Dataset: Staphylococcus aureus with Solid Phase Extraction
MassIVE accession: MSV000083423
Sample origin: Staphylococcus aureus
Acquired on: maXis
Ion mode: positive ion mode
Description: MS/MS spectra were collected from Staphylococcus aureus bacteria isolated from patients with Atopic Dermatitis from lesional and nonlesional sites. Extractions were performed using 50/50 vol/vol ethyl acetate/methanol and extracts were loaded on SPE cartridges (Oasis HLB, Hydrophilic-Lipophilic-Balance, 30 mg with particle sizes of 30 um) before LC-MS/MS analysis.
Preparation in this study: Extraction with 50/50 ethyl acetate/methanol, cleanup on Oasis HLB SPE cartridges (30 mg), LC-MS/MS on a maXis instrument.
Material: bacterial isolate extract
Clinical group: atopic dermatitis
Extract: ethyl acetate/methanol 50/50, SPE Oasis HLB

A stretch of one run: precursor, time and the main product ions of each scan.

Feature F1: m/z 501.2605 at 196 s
230.112 [100.0] / 231.116 [41.8] / 213.085 [15.1] / 173.131 [13.9] / 201.122 [13.6] / 365.220 [11.3] / 217.079 [10.9] / 183.129 [10.7]
243.116 [9.5] / 202.120 [8.6] / 476.096 [7.6] / 400.725 [7.5] / 120.079 [7.3] / 170.835 [7.1]

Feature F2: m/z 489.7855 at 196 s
326.205 [100.0] / 229.154 [72.5] / 226.116 [30.7] / 173.131 [17.1] / 453.229 [16.3] / 454.253 [14.5] / 230.112 [13.5] / 226.086 [13.3]
325.153 [13.3] / 327.209 [13.3] / 323.134 [13.1] / 342.200 [12.5] / 202.133 [12.2] / 378.135 [12.2]

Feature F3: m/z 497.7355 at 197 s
116.072 [100.0] / 247.102 [47.9] / 116.040 [39.0] / 233.128 [37.1] / 136.070 [30.8] / 230.110 [30.2] / 358.137 [27.3] / 488.168 [22.2]
376.142 [20.6] / 283.110 [20.3] / 302.150 [20.3] / 282.111 [19.7] / 461.209 [19.0] / 390.174 [18.4]

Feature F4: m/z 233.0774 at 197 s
233.079 [100.0] / 217.009 [10.8] / 224.991 [10.4]

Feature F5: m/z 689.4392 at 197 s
689.445 [100.0] / 251.148 [77.0] / 229.154 [57.1] / 428.220 [54.0] / 331.161 [47.3] / 183.151 [45.1] / 363.169 [33.2] / 230.152 [32.7]
266.113 [28.3] / 191.077 [27.9] / 280.162 [27.0] / 185.172 [26.5] / 574.327 [26.1] / 259.090 [24.3]

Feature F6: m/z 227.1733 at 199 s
227.171 [100.0] / 199.181 [17.4] / 86.093 [13.9] / 154.163 [8.5]

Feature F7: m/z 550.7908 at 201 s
230.111 [100.0] / 337.221 [13.3] / 235.145 [11.2] / 263.132 [10.7] / 365.217 [10.6] / 231.115 [10.1] / 507.248 [7.6] / 211.141 [7.6]
217.134 [7.5] / 360.193 [6.6] / 229.152 [5.9] / 399.203 [5.4] / 136.070 [5.4] / 246.136 [5.3]

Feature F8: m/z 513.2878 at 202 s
245.113 [100.0] / 199.146 [22.9] / 342.181 [17.3] / 246.120 [13.4] / 171.150 [12.8] / 427.272 [9.0] / 455.280 [6.7] / 120.082 [5.4]
200.146 [4.0] / 343.162 [3.9] / 217.131 [3.8] / 358.218 [3.5] / 456.268 [3.5] / 219.146 [3.4]

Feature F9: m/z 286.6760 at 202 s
217.126 [100.0] / 132.103 [90.2] / 120.082 [89.2] / 197.128 [86.3] / 120.067 [75.5] / 126.050 [66.7] / 219.147 [60.8] / 141.135 [50.0]
110.104 [47.1] / 279.164 [45.1] / 245.132 [38.2] / 169.128 [36.3] / 195.113 [35.3] / 285.139 [34.3]

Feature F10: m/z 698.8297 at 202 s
229.152 [100.0] / 217.077 [45.4] / 575.322 [42.0] / 484.221 [39.3] / 363.195 [34.2] / 698.833 [33.2] / 576.328 [31.9] / 462.239 [27.8]
350.147 [26.4] / 189.088 [24.1] / 326.208 [23.7] / 537.226 [22.7] / 440.243 [22.4] / 354.197 [21.7]

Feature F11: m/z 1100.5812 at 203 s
1100.581 [100.0] / 337.223 [70.0] / 365.226 [68.5] / 594.327 [41.9] / 213.086 [25.1] / 455.130 [24.5] / 235.147 [23.5] / 577.313 [23.5]
761.840 [20.9] / 230.117 [19.9] / 252.134 [19.4] / 263.120 [19.4] / 838.470 [18.9] / 235.124 [18.6]

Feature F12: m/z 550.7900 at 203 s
230.111 [100.0] / 217.135 [54.1] / 337.222 [28.1] / 133.970 [22.4] / 497.263 [22.4] / 338.229 [20.8] / 252.098 [19.2] / 245.121 [18.7]
233.139 [18.3] / 530.995 [17.1] / 231.081 [16.7] / 213.083 [15.8] / 258.952 [15.8] / 235.147 [14.8]

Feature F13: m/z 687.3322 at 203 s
229.150 [100.0] / 212.100 [67.0] / 230.156 [34.4] / 101.064 [31.9] / 440.239 [31.9] / 217.084 [30.5] / 120.081 [27.0] / 288.118 [25.3]
263.156 [23.9] / 524.213 [23.2] / 309.017 [22.8] / 312.166 [22.5] / 574.325 [22.1] / 535.229 [20.3]

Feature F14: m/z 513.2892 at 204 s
245.117 [100.0] / 199.147 [28.0] / 217.135 [22.9] / 342.169 [20.6] / 195.107 [17.2] / 148.060 [16.9] / 373.184 [16.4] / 472.280 [15.6]
201.154 [14.8] / 296.198 [14.8] / 488.177 [14.2] / 326.182 [13.7] / 336.043 [13.5] / 181.095 [13.2]

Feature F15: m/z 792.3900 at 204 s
792.385 [100.0] / 227.102 [51.6] / 790.403 [46.7] / 548.260 [31.2] / 326.170 [27.1] / 322.167 [27.0] / 229.158 [25.4] / 230.155 [23.1]
245.129 [22.8] / 383.223 [17.8] / 244.130 [15.3] / 261.118 [15.3] / 717.367 [14.0] / 211.138 [13.8]

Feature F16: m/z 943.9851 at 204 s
943.986 [100.0] / 656.797 [14.5] / 570.216 [14.0] / 940.999 [11.7] / 922.458 [11.0] / 274.136 [10.6] / 431.955 [10.4] / 521.231 [10.2]
523.196 [10.2] / 615.933 [10.2] / 731.414 [9.9] / 429.225 [9.5] / 308.193 [9.1] / 337.229 [9.1]

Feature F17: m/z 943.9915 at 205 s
944.000 [100.0] / 733.861 [11.0] / 440.261 [9.6] / 294.138 [9.3] / 617.313 [9.0] / 384.074 [8.5] / 630.133 [8.5] / 409.273 [8.2]
847.013 [8.2] / 202.113 [7.8] / 886.868 [7.5] / 230.110 [6.7] / 477.309 [6.5] / 471.228 [6.2]

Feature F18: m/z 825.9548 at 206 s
133.063 [100.0] / 86.054 [90.7] / 490.237 [86.7] / 366.134 [84.0] / 355.915 [77.3] / 285.147 [74.7] / 353.905 [73.3] / 402.155 [73.3]
733.344 [73.3] / 693.911 [72.0] / 272.054 [65.3] / 363.174 [62.6] / 245.861 [61.3] / 720.310 [61.3]

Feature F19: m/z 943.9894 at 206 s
943.997 [100.0] / 118.965 [20.2] / 766.384 [20.2] / 213.112 [19.1] / 588.275 [17.4] / 205.109 [17.1] / 580.268 [17.1] / 635.036 [16.9]
329.007 [16.6] / 430.236 [14.9] / 502.238 [14.9] / 542.212 [14.9] / 410.239 [14.1] / 610.215 [14.1]

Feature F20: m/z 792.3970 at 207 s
790.438 [100.0] / 792.401 [71.8] / 383.215 [43.2] / 229.159 [35.2] / 287.175 [34.1] / 326.168 [30.4] / 365.211 [30.0] / 314.152 [26.0]
315.169 [25.3] / 173.082 [24.5] / 212.094 [23.1] / 155.070 [22.3] / 252.136 [22.3] / 515.113 [20.9]

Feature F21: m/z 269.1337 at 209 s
269.132 [100.0] / 229.040 [15.4] / 247.072 [14.2]

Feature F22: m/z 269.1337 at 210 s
269.133 [100.0] / 251.236 [9.8] / 229.161 [9.5] / 251.961 [4.9]

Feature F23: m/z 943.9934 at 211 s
944.000 [100.0] / 400.122 [16.6] / 226.115 [16.1] / 394.225 [14.8] / 111.039 [13.3] / 509.902 [13.0] / 490.332 [12.8] / 227.130 [12.5]
623.271 [11.5] / 480.479 [11.2] / 213.128 [11.0] / 244.118 [11.0] / 698.420 [10.7] / 513.026 [10.5]

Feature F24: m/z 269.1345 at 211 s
269.132 [100.0] / 227.185 [9.3] / 101.058 [6.3] / 263.099 [3.9]

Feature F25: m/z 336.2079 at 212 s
120.078 [100.0] / 132.100 [53.3] / 171.148 [42.0] / 199.142 [41.3] / 86.095 [32.6] / 296.197 [32.5] / 314.189 [25.2] / 195.109 [18.4]
279.168 [16.8] / 217.130 [16.1] / 218.133 [15.6] / 245.112 [14.9] / 169.137 [12.0] / 121.080 [10.8]

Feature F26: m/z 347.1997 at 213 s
199.142 [100.0] / 171.146 [73.9] / 285.117 [32.4] / 334.183 [23.4] / 235.099 [22.1] / 336.155 [20.4] / 263.136 [18.4] / 86.090 [17.4]
173.851 [15.1] / 200.152 [13.7] / 280.171 [13.0] / 342.190 [11.7] / 245.132 [11.0] / 237.115 [10.7]

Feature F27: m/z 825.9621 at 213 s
265.898 [100.0] / 263.139 [91.7] / 306.120 [88.1] / 183.066 [86.9] / 361.192 [83.4] / 168.069 [77.4] / 243.887 [77.4] / 173.126 [73.8]
644.764 [61.9] / 781.513 [61.9] / 486.310 [60.7] / 359.890 [59.5] / 469.920 [58.3] / 708.377 [57.2]

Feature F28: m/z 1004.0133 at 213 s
943.999 [100.0] / 382.920 [24.1] / 853.333 [19.5] / 377.201 [17.7] / 905.459 [17.3] / 724.065 [16.9] / 376.173 [15.4] / 391.184 [15.4]
714.677 [15.4] / 677.365 [13.9] / 715.376 [13.9] / 1001.219 [13.9] / 467.871 [12.8] / 944.993 [10.9]

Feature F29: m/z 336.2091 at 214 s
132.101 [100.0] / 120.081 [77.1] / 171.148 [42.5] / 314.186 [28.9] / 126.057 [24.2] / 199.144 [22.0] / 86.096 [17.5] / 169.132 [13.7]
294.172 [12.9] / 172.163 [12.8] / 195.110 [12.7] / 245.134 [12.0] / 167.114 [10.4] / 133.106 [9.6]

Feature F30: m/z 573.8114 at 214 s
199.143 [100.0] / 171.149 [65.9] / 474.748 [38.0] / 296.199 [34.7] / 475.240 [19.7] / 508.239 [18.7] / 344.178 [18.1] / 230.114 [15.0]
379.191 [14.4] / 118.084 [14.0] / 475.718 [13.8] / 227.098 [13.6] / 172.147 [13.4] / 245.114 [11.4]

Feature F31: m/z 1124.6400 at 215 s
1124.634 [100.0] / 926.513 [63.1] / 927.500 [35.3] / 781.447 [31.2] / 486.266 [28.5] / 344.183 [25.8] / 245.123 [23.3] / 472.291 [23.3]
584.338 [22.2] / 455.261 [18.8] / 314.188 [17.4] / 555.324 [16.7] / 611.286 [14.9] / 342.178 [14.3]

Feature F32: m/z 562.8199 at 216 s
344.178 [100.0] / 227.104 [37.3] / 171.144 [32.9] / 342.177 [26.5] / 217.131 [19.9] / 199.137 [18.1] / 229.112 [15.8] / 98.950 [14.3]
112.073 [14.3] / 561.246 [14.3] / 440.234 [13.8] / 200.114 [13.5] / 199.104 [13.3] / 462.215 [12.5]

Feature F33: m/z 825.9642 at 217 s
825.962 [100.0] / 263.902 [31.7] / 337.899 [19.8] / 264.886 [19.0] / 442.825 [16.1] / 345.668 [15.9] / 265.891 [14.0] / 270.918 [14.0]
341.929 [13.5] / 247.932 [13.0] / 277.152 [13.0] / 358.934 [13.0] / 365.221 [12.4] / 248.911 [12.2]

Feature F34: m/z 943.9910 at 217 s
943.992 [100.0] / 489.500 [12.8] / 244.122 [12.6] / 594.340 [10.2] / 198.132 [9.8] / 901.976 [9.8] / 231.050 [8.8] / 421.263 [8.8]
522.718 [8.8] / 245.115 [8.2] / 251.023 [8.0] / 334.177 [8.0] / 556.285 [8.0] / 252.073 [7.9]

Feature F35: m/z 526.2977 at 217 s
526.297 [100.0] / 215.137 [75.3] / 413.214 [52.6] / 227.150 [39.5] / 171.094 [29.1] / 320.085 [27.5] / 229.156 [27.1] / 181.098 [25.1]
216.151 [24.3] / 395.218 [21.1] / 312.145 [20.7] / 196.101 [19.9] / 245.090 [19.1] / 168.081 [17.5]

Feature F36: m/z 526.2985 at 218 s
526.304 [100.0] / 215.133 [66.9] / 171.094 [49.8] / 312.171 [31.8] / 263.113 [31.4] / 171.072 [28.0] / 396.012 [28.0] / 235.110 [26.4]
244.100 [26.0] / 217.100 [25.1] / 284.134 [24.3] / 368.129 [23.9] / 314.155 [22.2] / 120.077 [21.8]

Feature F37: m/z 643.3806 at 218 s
342.240 [100.0] / 302.143 [56.0] / 183.143 [36.2] / 213.134 [33.0] / 342.192 [29.3] / 640.391 [27.5] / 284.132 [27.1] / 211.144 [22.5]
230.118 [22.5] / 484.279 [22.5] / 485.761 [22.5] / 257.148 [22.0] / 343.243 [20.2] / 390.167 [19.7]

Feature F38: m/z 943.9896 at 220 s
943.987 [100.0] / 253.832 [12.7] / 212.104 [8.4] / 304.170 [8.3] / 265.123 [7.5] / 696.745 [7.3] / 790.010 [6.7] / 433.929 [6.4]
566.935 [6.4] / 600.222 [6.0] / 213.124 [5.2] / 408.236 [5.2] / 802.468 [5.2] / 823.439 [4.7]

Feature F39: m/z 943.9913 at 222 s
943.998 [100.0] / 513.114 [16.5] / 545.948 [12.5] / 849.106 [12.5] / 859.166 [12.5] / 941.831 [12.0] / 541.206 [11.2] / 355.244 [10.6]
479.068 [10.6] / 731.947 [10.6] / 835.406 [10.2] / 941.484 [10.2] / 167.117 [10.0] / 493.073 [9.2]

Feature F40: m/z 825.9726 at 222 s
825.968 [100.0] / 263.895 [27.6] / 355.918 [25.0] / 554.283 [24.0] / 695.924 [21.1] / 407.269 [20.5] / 243.884 [19.2] / 276.972 [18.8]
583.938 [18.2] / 204.084 [17.5] / 451.840 [17.5] / 583.965 [17.5] / 423.122 [16.6] / 581.931 [16.6]

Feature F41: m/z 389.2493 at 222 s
389.252 [100.0] / 179.141 [12.5] / 308.951 [12.0] / 344.000 [11.7] / 296.122 [8.1] / 247.854 [4.4]

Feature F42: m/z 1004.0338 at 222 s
943.996 [100.0] / 361.206 [21.0] / 341.146 [17.4] / 264.094 [17.1] / 299.104 [17.1] / 187.098 [15.9] / 859.360 [15.9] / 702.857 [15.6]
410.163 [15.3] / 354.859 [15.0] / 199.073 [14.7] / 944.989 [14.1] / 960.430 [13.8] / 638.367 [12.9]

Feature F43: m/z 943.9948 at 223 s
944.002 [100.0] / 302.063 [22.0] / 424.480 [20.2] / 757.462 [17.0] / 323.186 [13.8] / 527.313 [13.8] / 893.180 [12.9] / 385.212 [12.6]
624.313 [11.7] / 632.878 [11.7] / 185.168 [11.1] / 406.148 [10.0] / 564.944 [10.0] / 590.863 [10.0]

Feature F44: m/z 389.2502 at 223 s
389.251 [100.0] / 191.043 [16.2] / 149.027 [11.6] / 130.153 [10.3] / 253.020 [9.0] / 387.149 [8.7] / 304.056 [7.2] / 341.041 [3.3]

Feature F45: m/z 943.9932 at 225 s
943.989 [100.0] / 285.191 [11.1] / 855.361 [8.5] / 129.052 [7.3] / 226.057 [7.2] / 315.211 [7.0] / 781.367 [7.0] / 263.136 [6.8]
287.163 [6.8] / 627.818 [6.8] / 623.034 [6.5] / 747.196 [6.5] / 244.136 [6.2] / 924.041 [6.1]

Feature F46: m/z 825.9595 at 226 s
825.958 [100.0] / 344.180 [46.7] / 197.132 [32.4] / 626.350 [28.9] / 725.394 [27.5] / 245.120 [25.0] / 527.273 [23.9] / 226.144 [23.4]
185.086 [20.9] / 726.421 [20.9] / 331.151 [20.3] / 314.185 [17.9] / 675.911 [17.9] / 249.895 [17.6]

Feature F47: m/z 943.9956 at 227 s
944.007 [100.0] / 216.047 [10.8] / 640.361 [10.8] / 424.460 [9.6] / 274.094 [8.2] / 326.167 [8.2] / 677.964 [7.9] / 399.242 [7.0]
239.085 [6.4] / 657.238 [6.4] / 852.378 [6.3] / 679.768 [5.8] / 767.218 [5.8] / 455.252 [5.5]

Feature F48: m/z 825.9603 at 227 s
725.423 [100.0] / 344.184 [52.6] / 245.130 [48.9] / 726.428 [34.3] / 583.334 [33.0] / 455.225 [30.6] / 197.132 [27.2] / 219.128 [26.9]
342.180 [26.6] / 490.188 [26.0] / 345.185 [25.4] / 581.938 [24.2] / 338.142 [23.2] / 296.196 [22.6]

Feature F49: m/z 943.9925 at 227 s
944.003 [100.0] / 887.505 [9.5] / 247.081 [9.3] / 197.134 [8.9] / 922.027 [7.3] / 341.181 [7.1] / 495.163 [6.9] / 679.032 [6.7]
405.254 [6.3] / 519.220 [5.5] / 455.251 [5.4] / 680.163 [5.4] / 397.283 [5.1] / 292.842 [4.8]

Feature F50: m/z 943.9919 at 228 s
344.172 [100.0] / 170.067 [60.5] / 225.114 [60.5] / 925.416 [47.9] / 383.228 [47.1] / 308.190 [42.9] / 508.694 [42.9] / 554.331 [42.0]
349.111 [39.5] / 509.257 [36.1] / 789.964 [36.1] / 782.297 [35.3] / 492.316 [33.6] / 683.377 [33.6]

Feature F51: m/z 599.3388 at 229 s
473.272 [100.0] / 169.128 [25.0] / 474.270 [23.6] / 245.128 [17.7] / 296.120 [16.6] / 297.195 [16.4] / 150.067 [15.1] / 395.281 [13.8]
197.124 [13.5] / 132.103 [12.0] / 120.085 [10.9] / 230.121 [10.6] / 279.143 [10.4] / 461.169 [9.1]

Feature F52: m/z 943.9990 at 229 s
428.293 [100.0] / 288.782 [93.8] / 677.982 [66.7] / 473.877 [63.0] / 940.890 [63.0] / 230.114 [59.3] / 360.194 [58.0] / 786.894 [51.9]
380.906 [49.4] / 816.492 [45.7] / 417.784 [43.2] / 437.150 [43.2] / 771.261 [43.2] / 488.159 [39.5]

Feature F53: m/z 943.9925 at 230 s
943.994 [100.0] / 751.448 [13.2] / 366.130 [13.0] / 359.207 [12.8] / 418.171 [10.2] / 423.218 [9.8] / 866.938 [9.8] / 817.741 [9.6]
330.118 [8.4] / 803.442 [8.2] / 935.499 [8.2] / 570.764 [7.8] / 611.270 [7.4] / 927.262 [7.4]

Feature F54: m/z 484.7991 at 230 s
298.179 [100.0] / 132.101 [70.1] / 397.252 [50.1] / 199.110 [36.3] / 296.193 [35.3] / 197.127 [33.6] / 473.282 [23.8] / 398.246 [23.4]
169.137 [21.4] / 397.219 [19.9] / 199.143 [18.7] / 200.112 [17.5] / 376.218 [16.5] / 342.192 [16.1]

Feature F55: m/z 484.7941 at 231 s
132.099 [100.0] / 298.175 [43.3] / 473.272 [41.6] / 397.245 [41.0] / 342.175 [23.6] / 279.171 [23.1] / 86.094 [19.0] / 236.134 [18.2]
345.717 [16.8] / 169.132 [16.5] / 468.324 [15.9] / 296.154 [15.2] / 360.188 [12.5] / 395.266 [12.5]

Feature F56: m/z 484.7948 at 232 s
473.275 [100.0] / 132.098 [99.9] / 86.096 [54.1] / 298.176 [32.9] / 397.233 [32.7] / 342.176 [29.2] / 169.134 [25.3] / 296.199 [25.0]
279.171 [20.4] / 474.271 [20.4] / 197.125 [18.7] / 198.131 [18.6] / 199.109 [18.0] / 299.175 [16.4]

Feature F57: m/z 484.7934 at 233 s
132.100 [100.0] / 473.275 [50.6] / 298.179 [45.4] / 397.249 [44.3] / 86.095 [37.8] / 171.110 [28.8] / 345.710 [26.0] / 342.171 [24.2]
474.277 [20.3] / 353.214 [13.1] / 133.108 [12.9] / 281.170 [12.7] / 197.120 [12.4] / 280.120 [12.4]

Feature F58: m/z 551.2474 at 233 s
551.243 [100.0] / 305.089 [37.2] / 438.166 [29.0] / 360.888 [27.4] / 111.045 [24.4] / 327.117 [22.2] / 420.143 [21.1] / 133.963 [20.7]
441.994 [20.7] / 248.933 [20.3] / 307.115 [20.3] / 212.912 [19.9] / 234.966 [18.4] / 452.930 [18.4]

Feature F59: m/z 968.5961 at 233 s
968.583 [100.0] / 473.273 [58.4] / 298.175 [47.2] / 474.270 [33.3] / 397.243 [25.4] / 245.127 [22.4] / 369.257 [21.2] / 280.203 [20.9]
340.142 [19.0] / 376.222 [19.0] / 966.552 [17.3] / 391.249 [17.0] / 280.173 [16.5] / 398.251 [16.5]

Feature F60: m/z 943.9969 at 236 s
943.993 [100.0] / 287.071 [20.6] / 918.843 [13.9] / 190.051 [13.7] / 214.118 [11.3] / 562.255 [11.1] / 807.028 [10.9] / 645.838 [10.1]
882.391 [10.1] / 185.091 [9.9] / 435.232 [9.0] / 556.340 [9.0] / 341.153 [8.8] / 700.337 [8.8]
